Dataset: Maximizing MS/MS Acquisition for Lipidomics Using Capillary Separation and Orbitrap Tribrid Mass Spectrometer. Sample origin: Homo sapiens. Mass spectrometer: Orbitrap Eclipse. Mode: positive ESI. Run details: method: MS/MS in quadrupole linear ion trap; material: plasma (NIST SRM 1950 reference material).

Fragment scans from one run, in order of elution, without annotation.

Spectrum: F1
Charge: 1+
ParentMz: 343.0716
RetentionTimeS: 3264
Peak	m/e	Abundance
1	56.9700	23
2	69.0041	10
3	72.9710	88
4	73.9020	15
5	74.9930	14
6	91.0800	76
7	91.9600	9
8	93.0911	19
9	99.0080	17
10	105.0550	69
11	109.0410	12
12	163.0060	100
13	183.0640	11
14	211.0400	20
15	254.8190	21
16	255.1550	42
17	257.0561	33
18	282.9531	22
19	285.2701	9
20	301.1960	25
21	325.1391	19
22	326.9000	39

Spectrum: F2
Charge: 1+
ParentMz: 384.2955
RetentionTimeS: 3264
Peak	m/e	Abundance
1	56.9920	15
2	58.8970	42
3	70.9550	10
4	74.0710	6
5	81.0651	6
6	84.9971	7
7	88.0090	6
8	95.1001	6
9	97.0470	10
10	100.0990	7
11	102.1111	18
12	111.1100	11
13	122.9931	9
14	143.0750	7
15	197.9650	6
16	213.0870	11
17	251.0050	8
18	328.0890	9
19	338.1730	14
20	356.7980	100
21	366.4271	9
22	367.3371	7

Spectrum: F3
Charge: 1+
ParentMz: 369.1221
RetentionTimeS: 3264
Peak	m/e	Abundance
1	56.9651	13
2	70.9841	10
3	72.9940	47
4	73.9500	13
5	91.0471	46
6	92.0721	16
7	101.0530	36
8	111.0451	53
9	112.0770	14
10	129.0750	44
11	130.0331	20
12	147.0270	20
13	149.0440	10
14	150.0270	13
15	150.9610	11
16	270.0431	10
17	284.9160	30
18	286.0010	64
19	300.1570	10
20	301.9940	20
21	356.0471	44
22	357.7220	100

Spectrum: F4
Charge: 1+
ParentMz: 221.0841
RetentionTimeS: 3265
Peak	m/e	Abundance
1	73.1001	29
2	75.0621	11
3	91.0250	28
4	92.0210	6
5	93.0250	14
6	148.9530	100
7	176.9630	7
8	208.9691	10

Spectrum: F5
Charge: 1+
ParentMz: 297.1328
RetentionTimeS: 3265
Peak	m/e	Abundance
1	54.9050	25
2	57.0511	17
3	69.0120	9
4	70.9780	6
5	73.0861	24
6	74.9450	7
7	81.0920	17
8	83.1021	8
9	85.0890	8
10	90.9881	19
11	93.0870	6
12	95.0260	6
13	97.0551	6
14	99.1161	5
15	108.9631	5
16	224.9781	33
17	226.0370	23
18	227.0331	100
19	228.8210	8
20	229.1390	9
21	281.0690	11
22	283.0130	12

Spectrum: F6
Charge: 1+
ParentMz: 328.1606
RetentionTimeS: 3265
Peak	m/e	Abundance
1	56.9630	4
2	87.9980	4
3	91.0550	7
4	98.9400	15
5	102.0580	6
6	171.9800	3
7	175.0191	3
8	221.0980	69
9	225.0860	34
10	227.0571	5
11	230.0870	5
12	233.9300	5
13	238.2960	4
14	238.9821	100
15	252.0260	4
16	310.0691	4
17	311.0551	3

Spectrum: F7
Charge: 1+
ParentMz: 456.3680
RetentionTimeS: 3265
Peak	m/e	Abundance
1	59.9331	4
2	71.0580	4
3	74.0660	25
4	85.0250	5
5	88.0711	11
6	102.1171	100
7	249.2401	3
8	356.7691	8
9	385.2721	3

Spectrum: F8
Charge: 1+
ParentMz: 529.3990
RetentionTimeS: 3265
Peak	m/e	Abundance
1	56.9311	4
2	60.0060	5
3	84.9870	15
4	86.1170	4
5	88.1150	22
6	89.0341	7
7	183.9910	100
8	218.7641	3
9	258.0660	4
10	312.1440	3
11	346.2120	5
12	410.2231	4
13	411.2630	4
14	445.9150	3
15	511.3260	18

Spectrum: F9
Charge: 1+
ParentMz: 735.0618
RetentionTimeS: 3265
Peak	m/e	Abundance
1	74.0280	43
2	88.0241	23
3	102.1370	100
4	354.7520	8
5	382.8300	10
6	383.2780	8
7	399.7490	8
8	424.7061	16
9	425.0610	8
10	440.7830	9
11	466.5010	10
12	466.9710	21
13	481.7450	10
14	508.9260	48
15	516.0090	9
16	523.9250	45
17	543.8781	11
18	550.8201	23
19	551.1700	34
20	582.9871	13
21	617.8420	8
22	656.9230	12

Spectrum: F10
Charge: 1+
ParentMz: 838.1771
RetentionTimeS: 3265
Peak	m/e	Abundance
1	102.0930	100
2	103.0640	34
3	184.0150	13
4	328.9730	16
5	356.9280	11
6	384.8491	17
7	400.2650	16
8	412.6690	10
9	427.0250	12
10	469.7561	10
11	484.8281	13
12	525.8850	11
13	552.6140	17
14	553.8080	40
15	554.4091	19
16	585.9550	42
17	592.5780	10
18	628.9310	14
19	658.4971	12
20	681.8690	12
21	698.7480	16
22	821.3431	19

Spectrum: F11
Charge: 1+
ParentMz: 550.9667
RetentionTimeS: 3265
Peak	m/e	Abundance
1	149.0390	11
2	149.9370	5
3	167.0001	8
4	221.1391	27
5	222.0961	21
6	225.0461	22
7	225.8240	6
8	226.1450	7
9	239.1170	44
10	240.0910	24
11	295.2920	13
12	296.1550	18
13	299.0400	13
14	300.1130	19
15	354.7830	28
16	369.0551	8
17	370.0951	14
18	382.7881	100
19	424.8971	61
20	439.1831	4
21	466.8271	37
22	508.9310	21

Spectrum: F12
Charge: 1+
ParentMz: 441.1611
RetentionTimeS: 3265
Peak	m/e	Abundance
1	58.9410	10
2	88.0911	100
3	99.0780	34
4	100.0780	18
5	102.0850	30
6	116.9700	10
7	122.9410	4
8	137.0670	4
9	216.1380	4
10	245.0741	4
11	353.1221	9
12	356.6900	4
13	357.1580	5
14	358.0041	11
15	371.2841	10
16	371.6680	24
17	371.9950	25
18	383.1980	4
19	385.6871	7
20	396.3210	4
21	400.4430	4
22	425.2860	4

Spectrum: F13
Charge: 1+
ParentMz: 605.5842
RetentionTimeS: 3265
Peak	m/e	Abundance
1	67.0020	19
2	80.9470	20
3	83.0661	29
4	89.0131	14
5	95.0541	23
6	97.0291	24
7	109.0430	42
8	111.0810	10
9	121.0460	19
10	123.0970	28
11	265.1981	41
12	299.0880	15
13	346.3400	100
14	429.7540	15
15	430.7820	35
16	457.7340	15
17	500.0271	12
18	517.7830	10
19	541.9740	12
20	570.4091	44
21	570.7380	78
22	587.4590	12

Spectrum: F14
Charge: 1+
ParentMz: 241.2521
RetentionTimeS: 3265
Peak	m/e	Abundance
1	54.9081	49
2	56.9591	98
3	69.0980	75
4	71.0240	19
5	81.0591	28
6	83.0640	86
7	97.1220	53
8	100.1270	24
9	102.0540	34
10	105.1031	62
11	109.0620	30
12	111.1000	34
13	114.1511	26
14	135.0571	23
15	158.9410	21
16	181.0620	36
17	185.0441	30
18	187.2040	18
19	195.1650	20
20	199.0681	39
21	212.9801	21
22	223.1270	100

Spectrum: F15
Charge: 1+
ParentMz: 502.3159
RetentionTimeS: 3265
Peak	m/e	Abundance
1	73.0950	11
2	73.9880	6
3	88.1201	100
4	90.8990	7
5	102.1221	4
6	118.9780	5
7	120.9670	24
8	138.1410	5
9	148.9640	22
10	166.9751	39
11	196.9370	9
12	257.0591	4
13	299.0481	94
14	325.1060	9
15	344.8730	15
16	345.3231	14
17	345.9360	4
18	359.0730	19
19	382.9740	5
20	414.8860	9
21	415.2490	4
22	467.3481	4

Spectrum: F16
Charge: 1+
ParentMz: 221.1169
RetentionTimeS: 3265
Peak	m/e	Abundance
1	73.0001	100
2	74.0451	47
3	75.0151	4
4	87.0490	5
5	88.0120	5
6	91.0400	80
7	92.0920	47
8	138.0120	4
9	166.1350	3
10	179.8931	4
11	208.0121	6

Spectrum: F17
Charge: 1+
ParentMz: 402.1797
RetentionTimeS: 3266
Peak	m/e	Abundance
1	72.9800	12
2	99.0301	70
3	100.0261	26
4	148.9980	21
5	149.9721	13
6	167.0710	26
7	168.0660	12
8	171.1510	20
9	184.9850	10
10	221.1691	27
11	222.1310	50
12	225.0370	78
13	225.9550	91
14	227.0490	18
15	228.0110	14
16	239.0830	50
17	240.0441	45
18	295.1090	18
19	296.1440	100
20	299.0310	13
21	300.0530	43
22	313.9110	14

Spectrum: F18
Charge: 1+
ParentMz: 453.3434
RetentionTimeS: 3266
Peak	m/e	Abundance
1	56.9480	4
2	83.0020	4
3	90.9940	4
4	111.0790	4
5	117.0080	5
6	175.1291	8
7	209.1200	39
8	210.0350	32
9	257.1930	4
10	330.0730	4
11	335.9520	8
12	336.3010	20
13	379.0160	3
14	381.2460	6
15	384.3990	4
16	394.2471	4
17	410.9650	13
18	417.0901	5
19	426.0881	4
20	434.9440	6
21	435.3580	100
22	435.7630	7

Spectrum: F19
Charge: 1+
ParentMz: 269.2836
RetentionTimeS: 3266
Peak	m/e	Abundance
1	54.9021	36
2	57.0090	8
3	69.0310	5
4	70.9660	3
5	83.0280	5
6	97.1261	4
7	99.0291	100

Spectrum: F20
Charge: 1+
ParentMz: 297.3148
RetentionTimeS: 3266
Peak	m/e	Abundance
1	54.9750	29
2	57.0090	34
3	69.0060	12
4	70.9420	12
5	73.0011	24
6	75.0651	10
7	81.0841	12
8	83.0410	14
9	85.1170	7
10	91.0610	31
11	92.8970	6
12	95.0691	7
13	97.0260	11
14	111.0381	8
15	224.9561	30
16	226.1150	16
17	227.0460	100
18	229.0360	12
19	266.9870	5
20	280.9911	8
21	282.7260	5
22	283.1801	6

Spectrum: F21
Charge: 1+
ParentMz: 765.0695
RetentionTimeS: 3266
Peak	m/e	Abundance
1	88.0330	14
2	89.1080	6
3	102.0681	100
4	103.0760	15
5	126.0160	3
6	203.1740	9
7	335.1920	3
8	356.7310	5
9	470.7320	4
10	484.8681	4
11	497.8020	6
12	509.8090	5
13	512.9340	9
14	521.9540	3
15	596.5710	4
16	621.1870	4
17	621.8480	8
18	645.3110	3
19	677.2590	4
20	746.7401	9

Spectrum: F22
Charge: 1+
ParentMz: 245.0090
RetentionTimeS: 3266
Peak	m/e	Abundance
1	54.9341	100
2	56.0080	40
3	72.9721	33
4	83.0091	85
5	84.0860	69
6	99.0270	70
7	111.1160	28
8	118.9570	46
9	121.1630	22
10	125.0421	16
11	135.1441	14
12	139.0950	13
13	143.0690	20
14	144.9870	25
15	157.0830	12
16	160.9810	55
17	162.8941	45
18	185.0381	22
19	188.9950	13
20	203.1081	14
21	216.9241	40
22	227.0850	22

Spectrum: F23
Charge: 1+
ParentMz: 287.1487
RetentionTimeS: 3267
Peak	m/e	Abundance
1	57.0140	16
2	69.0430	40
3	72.9300	35
4	81.0780	14
5	85.0850	9
6	91.0910	9
7	94.9150	8
8	97.0880	9
9	99.0500	100
10	112.9591	10
11	124.9980	13
12	133.1230	14
13	143.1740	11
14	148.9550	8
15	173.1820	15
16	175.0641	8
17	177.0161	8
18	199.1350	7
19	222.9260	10
20	224.7740	7
21	228.9341	14
22	269.0360	20

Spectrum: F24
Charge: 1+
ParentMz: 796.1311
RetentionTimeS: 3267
Peak	m/e	Abundance
1	102.1360	100
2	103.8640	4
3	202.2311	5
4	387.3060	4
5	408.9081	4
6	429.1521	4
7	429.7270	3
8	480.9990	4
9	485.0360	5
10	500.9211	15
11	513.8330	5
12	524.4810	3
13	533.9070	9
14	540.8610	4
15	543.9130	5
16	555.9310	13
17	567.6140	4
18	587.7640	9
19	595.4000	6
20	644.0840	6
21	686.2420	4
22	740.6670	4

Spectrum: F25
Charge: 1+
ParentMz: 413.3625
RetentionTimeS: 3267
Peak	m/e	Abundance
1	56.9601	17
2	58.9260	8
3	71.0531	15
4	73.9900	8
5	85.0231	15
6	87.1100	14
7	99.1280	7
8	100.9520	13
9	102.1110	100
10	111.0280	28
11	129.0010	14
12	164.9880	6
13	171.0610	7
14	173.1210	6
15	175.1071	6
16	189.0720	7
17	213.0780	5
18	260.8690	6
19	267.2361	10
20	277.3421	9
21	301.1611	10
22	357.7590	64

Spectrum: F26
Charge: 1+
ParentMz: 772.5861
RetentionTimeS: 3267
Peak	m/e	Abundance
1	88.0320	6
2	149.0020	7
3	167.0231	8
4	183.9940	100
5	220.9960	17
6	225.0360	32
7	226.9681	6
8	238.9140	26
9	281.0891	3
10	295.0321	17
11	298.9830	13
12	369.1350	14
13	399.1360	3
14	523.0810	4
15	648.7800	4
16	652.8510	4
17	712.9870	5

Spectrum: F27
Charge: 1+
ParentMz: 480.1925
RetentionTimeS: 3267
Peak	m/e	Abundance
1	88.0190	33
2	98.9530	27
3	102.0221	45
4	141.9320	60
5	151.0420	68
6	166.9371	56
7	223.1901	64
8	224.7940	35
9	227.1020	40
10	228.9870	25
11	285.2050	33
12	297.0990	100
13	301.1320	81
14	303.0691	90
15	354.8290	39
16	356.9120	79
17	369.8920	61
18	371.8480	29
19	372.9791	31
20	395.9701	40
21	396.9231	29
22	453.6701	39

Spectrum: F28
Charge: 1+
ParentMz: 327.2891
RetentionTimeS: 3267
Peak	m/e	Abundance
1	56.9580	16
2	58.9470	8
3	66.9770	5
4	69.0751	4
5	83.0080	4
6	85.0420	7
7	89.0500	4
8	95.0840	15
9	98.9430	100
10	109.1421	7
11	152.0590	5
12	153.0890	24
13	170.9001	6
14	174.9880	16
15	215.0770	7
16	228.2511	13
17	229.0920	7
18	232.9570	40
19	241.9831	6
20	243.0080	14
21	250.8310	14
22	251.2830	7

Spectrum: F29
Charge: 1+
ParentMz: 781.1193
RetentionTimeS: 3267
Peak	m/e	Abundance
1	88.0810	100
2	102.0840	10
3	184.0771	17
4	383.9020	7
5	397.7390	7
6	413.3260	6
7	425.7690	5
8	439.7740	7
9	466.6880	12
10	467.7640	12
11	483.0421	8
12	495.6651	7
13	509.8480	44
14	524.9390	26
15	550.0820	5
16	552.0560	68
17	582.9210	7
18	583.9970	56
19	591.9341	7
20	598.4261	10
21	651.0120	9
22	722.5130	8

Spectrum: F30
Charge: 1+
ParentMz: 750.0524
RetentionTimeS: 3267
Peak	m/e	Abundance
1	74.0030	5
2	88.1171	100
3	89.1061	13
4	102.0310	15
5	424.6590	4
6	439.8571	4
7	452.9100	4
8	621.9170	5
9	690.7421	5
